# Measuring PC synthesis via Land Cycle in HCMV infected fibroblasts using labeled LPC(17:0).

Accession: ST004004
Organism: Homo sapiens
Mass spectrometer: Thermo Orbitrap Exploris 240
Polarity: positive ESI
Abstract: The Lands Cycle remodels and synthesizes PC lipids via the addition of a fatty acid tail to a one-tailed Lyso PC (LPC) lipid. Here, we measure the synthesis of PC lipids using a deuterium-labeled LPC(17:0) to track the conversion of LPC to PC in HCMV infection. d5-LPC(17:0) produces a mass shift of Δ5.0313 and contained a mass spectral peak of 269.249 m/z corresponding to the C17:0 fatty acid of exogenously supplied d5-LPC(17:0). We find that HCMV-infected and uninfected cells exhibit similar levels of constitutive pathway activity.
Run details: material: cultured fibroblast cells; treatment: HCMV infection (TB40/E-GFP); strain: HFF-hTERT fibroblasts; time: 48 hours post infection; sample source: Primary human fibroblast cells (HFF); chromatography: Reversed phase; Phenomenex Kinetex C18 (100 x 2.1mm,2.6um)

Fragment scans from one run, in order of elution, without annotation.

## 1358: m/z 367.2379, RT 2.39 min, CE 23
53.989, 4 / 176.143, 65 / 186.194, 3 / 190.086, 25 / 294.185, 32 / 322.181, 25 / 367.238, 100

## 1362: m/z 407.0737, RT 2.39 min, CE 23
407.073, 100

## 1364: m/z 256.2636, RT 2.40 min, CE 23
55.052, 1 / 77.983, 1 / 147.085, 1 / 256.263, 100

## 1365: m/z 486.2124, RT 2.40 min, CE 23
97.886, 94 / 240.885, 92 / 299.957, 100 / 458.549, 94

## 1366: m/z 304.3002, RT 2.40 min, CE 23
83.112, 1 / 131.993, 1 / 157.874, 1 / 196.081, 1 / 238.192, 1 / 291.002, 9 / 304.300, 100

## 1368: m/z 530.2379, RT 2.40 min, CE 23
341.240, 96 / 408.812, 76 / 498.931, 100 / 504.689, 82 / 512.119, 97

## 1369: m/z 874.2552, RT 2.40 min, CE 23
193.050, 5 / 237.077, 3 / 429.118, 2 / 599.116, 3 / 813.205, 7 / 857.228, 100 / 858.235, 5

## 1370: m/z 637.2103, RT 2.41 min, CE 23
86.112, 4 / 98.084, 4 / 201.829, 4 / 621.160, 100

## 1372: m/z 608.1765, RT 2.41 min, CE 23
80.032, 75 / 125.993, 77 / 139.953, 86 / 169.942, 76 / 180.829, 92 / 215.878, 71 / 225.983, 97 / 284.936, 78 / 601.372, 100

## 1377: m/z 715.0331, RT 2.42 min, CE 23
105.000, 36 / 188.935, 41 / 210.882, 37 / 512.590, 42 / 548.027, 35 / 599.117, 100

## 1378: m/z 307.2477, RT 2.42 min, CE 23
96.003, 89 / 96.025, 77 / 247.990, 100 / 292.999, 86

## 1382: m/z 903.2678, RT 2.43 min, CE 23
100.054, 17 / 119.992, 18 / 211.883, 20 / 268.864, 27 / 286.930, 18 / 326.823, 34 / 327.141, 46 / 447.117, 20 / 476.171, 18 / 599.115, 100 / 600.120, 45

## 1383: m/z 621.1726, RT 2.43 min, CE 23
149.023, 13 / 193.050, 55 / 237.076, 14 / 577.134, 100

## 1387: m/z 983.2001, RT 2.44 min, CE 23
186.035, 4 / 224.843, 4 / 407.074, 28 / 448.919, 5 / 567.043, 5 / 599.116, 100 / 600.120, 11 / 625.989, 5

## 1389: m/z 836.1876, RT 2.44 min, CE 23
113.893, 1 / 118.873, 1 / 164.143, 1 / 189.067, 1 / 253.220, 1 / 304.219, 1 / 327.940, 1 / 599.115, 3 / 600.118, 2 / 836.187, 100

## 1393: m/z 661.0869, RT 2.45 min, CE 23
82.945, 2 / 193.050, 1 / 601.124, 1 / 633.090, 2 / 661.086, 100

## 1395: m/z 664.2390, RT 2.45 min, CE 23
81.988, 22 / 193.049, 38 / 311.769, 23 / 458.331, 29 / 577.133, 100 / 621.160, 64

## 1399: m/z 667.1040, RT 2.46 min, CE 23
84.919, 3 / 90.977, 15 / 102.862, 4 / 150.936, 3 / 193.049, 4 / 599.115, 100 / 600.120, 6

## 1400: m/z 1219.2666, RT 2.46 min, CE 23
220.221, 3 / 298.698, 2 / 490.068, 3 / 599.116, 69 / 600.121, 17 / 643.142, 100 / 644.145, 5 / 864.622, 3

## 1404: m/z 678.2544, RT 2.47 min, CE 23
90.914, 38 / 102.128, 100 / 106.922, 39 / 171.977, 35 / 202.089, 69 / 205.968, 45 / 290.955, 39 / 301.984, 41 / 405.781, 43 / 515.190, 38 / 541.711, 41 / 615.240, 41 / 617.464, 44

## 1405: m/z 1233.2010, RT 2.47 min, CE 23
149.015, 2 / 193.050, 3 / 202.089, 4 / 237.076, 6 / 281.044, 3 / 385.094, 3 / 429.118, 5 / 505.036, 2 / 557.646, 2 / 599.116, 100 / 600.119, 17 / 601.118, 3 / 621.161, 7 / 622.161, 3 / 639.761, 2 / 657.074, 12 / 1004.698, 2 / 1147.693, 2 / 1174.407, 3

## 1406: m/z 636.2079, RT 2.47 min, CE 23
293.223, 78 / 363.104, 70 / 377.921, 100 / 599.674, 80

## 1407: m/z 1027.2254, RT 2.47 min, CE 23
244.753, 7 / 302.821, 8 / 348.169, 8 / 451.100, 28 / 452.105, 8 / 599.116, 100 / 600.119, 31 / 604.303, 8 / 802.658, 7 / 820.916, 15 / 878.872, 15

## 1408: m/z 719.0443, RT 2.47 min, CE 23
103.076, 2 / 142.939, 10 / 599.115, 100 / 600.123, 3

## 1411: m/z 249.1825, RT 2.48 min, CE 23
104.015, 2 / 105.877, 2 / 117.094, 2 / 125.018, 2 / 134.978, 2 / 249.183, 100

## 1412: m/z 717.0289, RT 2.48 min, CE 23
87.081, 93 / 146.023, 99 / 205.905, 84 / 323.911, 87 / 432.098, 100 / 599.109, 96

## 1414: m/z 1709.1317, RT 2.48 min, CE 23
150.185, 4 / 185.373, 5 / 187.819, 4 / 233.303, 4 / 268.784, 4 / 317.566, 5 / 339.117, 5 / 599.115, 100 / 600.119, 41 / 601.121, 6 / 792.702, 5 / 1028.709, 6

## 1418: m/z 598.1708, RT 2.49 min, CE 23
97.064, 8 / 99.971, 8 / 108.072, 8 / 142.110, 7 / 152.064, 7 / 169.791, 8 / 246.073, 7 / 423.284, 8 / 486.272, 8 / 496.601, 9 / 550.755, 8 / 581.145, 100

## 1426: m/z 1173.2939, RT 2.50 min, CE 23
182.143, 6 / 187.923, 7 / 202.067, 11 / 310.044, 5 / 437.943, 6 / 532.748, 6 / 560.719, 5 / 596.251, 5 / 599.115, 100 / 600.118, 34 / 601.120, 11 / 735.806, 6

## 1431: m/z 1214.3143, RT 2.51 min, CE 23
136.996, 5 / 177.812, 4 / 210.162, 5 / 360.894, 5 / 577.133, 5 / 599.115, 100 / 600.120, 32 / 601.121, 6 / 621.158, 7 / 629.792, 6 / 679.501, 7 / 809.565, 5 / 984.895, 6 / 1067.576, 6 / 1140.007, 5

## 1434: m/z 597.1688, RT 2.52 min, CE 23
579.141, 8 / 580.142, 100

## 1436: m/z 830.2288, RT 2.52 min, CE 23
193.050, 7 / 194.053, 2 / 221.084, 3 / 237.076, 3 / 239.096, 4 / 281.051, 3 / 299.062, 3 / 355.070, 16 / 359.029, 2 / 415.037, 3 / 599.117, 4 / 600.119, 2 / 771.180, 2 / 814.206, 8 / 815.208, 100 / 816.213, 2

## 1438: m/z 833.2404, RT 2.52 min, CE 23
193.050, 6 / 221.084, 5 / 239.095, 8 / 256.964, 4 / 281.052, 5 / 299.063, 13 / 327.093, 5 / 355.070, 41 / 356.070, 25 / 394.979, 5 / 415.036, 5 / 430.089, 8 / 437.119, 5 / 443.193, 6 / 502.911, 4 / 512.598, 5 / 599.115, 22 / 600.121, 5 / 683.939, 5 / 745.702, 4 / 815.210, 13 / 816.211, 100

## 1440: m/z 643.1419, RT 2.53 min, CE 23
643.142, 100

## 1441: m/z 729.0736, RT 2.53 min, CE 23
599.115, 100 / 600.120, 4 / 635.087, 3 / 678.404, 2

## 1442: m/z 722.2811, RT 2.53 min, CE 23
80.941, 15 / 98.934, 13 / 102.128, 26 / 102.905, 13 / 218.207, 14 / 265.015, 14 / 283.976, 14 / 386.838, 13 / 444.811, 16 / 515.086, 17 / 590.740, 15 / 600.119, 100 / 601.125, 20

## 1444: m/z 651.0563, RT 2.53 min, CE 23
102.975, 1 / 181.048, 1 / 269.203, 1 / 420.945, 1 / 466.199, 1 / 511.689, 1 / 520.895, 1 / 651.057, 100

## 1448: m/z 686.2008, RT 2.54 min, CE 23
107.089, 21 / 189.950, 24 / 210.853, 24 / 337.925, 19 / 355.067, 39 / 356.069, 41 / 357.067, 35 / 359.029, 30 / 361.026, 28 / 362.023, 24 / 379.175, 22 / 429.086, 28 / 430.088, 85 / 431.086, 84 / 432.087, 100 / 445.906, 19

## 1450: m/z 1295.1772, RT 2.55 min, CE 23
142.939, 5 / 248.262, 2 / 296.684, 2 / 360.961, 2 / 374.371, 2 / 417.385, 2 / 482.833, 2 / 539.192, 2 / 599.116, 100 / 600.120, 22 / 601.124, 3 / 694.325, 2 / 719.049, 8

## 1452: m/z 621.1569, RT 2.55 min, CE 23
149.023, 2 / 193.050, 8 / 237.076, 2 / 577.134, 13 / 621.159, 100

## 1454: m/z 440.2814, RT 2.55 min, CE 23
146.876, 3 / 157.034, 3 / 311.130, 100 / 397.260, 3 / 440.281, 11

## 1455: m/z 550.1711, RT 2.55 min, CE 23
99.036, 16 / 134.998, 17 / 256.281, 16 / 329.203, 22 / 379.067, 17 / 482.472, 24 / 533.141, 100

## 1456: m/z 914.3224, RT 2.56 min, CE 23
102.128, 100 / 126.937, 6 / 139.121, 6 / 209.877, 5 / 278.894, 7 / 526.398, 5 / 582.701, 6 / 587.461, 6 / 599.119, 14 / 600.117, 6 / 613.614, 5 / 755.191, 5 / 873.440, 6

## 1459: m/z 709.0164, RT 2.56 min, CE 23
212.933, 3 / 537.329, 3 / 599.116, 100 / 627.992, 3 / 630.918, 3 / 651.057, 9 / 709.016, 34

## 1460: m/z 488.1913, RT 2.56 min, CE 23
106.047, 89 / 125.113, 93 / 395.140, 100

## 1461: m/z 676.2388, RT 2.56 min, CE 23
78.046, 20 / 97.106, 18 / 117.091, 100 / 118.024, 19 / 175.132, 20 / 186.223, 18 / 202.089, 27 / 233.175, 20 / 252.881, 19 / 301.947, 19 / 373.285, 18 / 476.004, 19 / 509.967, 21

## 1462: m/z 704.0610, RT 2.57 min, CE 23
91.072, 61 / 109.915, 50 / 119.068, 46 / 172.074, 46 / 251.235, 48 / 252.201, 59 / 600.120, 100 / 679.984, 55

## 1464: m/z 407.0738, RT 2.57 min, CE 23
407.074, 100

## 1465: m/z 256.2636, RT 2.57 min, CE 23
86.056, 1 / 256.263, 100

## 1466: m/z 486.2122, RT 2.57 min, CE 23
88.026, 80 / 93.079, 87 / 102.021, 94 / 195.995, 83 / 198.107, 100

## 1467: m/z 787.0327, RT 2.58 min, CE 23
193.049, 37 / 194.053, 5 / 210.905, 8 / 385.092, 8 / 599.116, 29 / 769.175, 83 / 770.179, 100
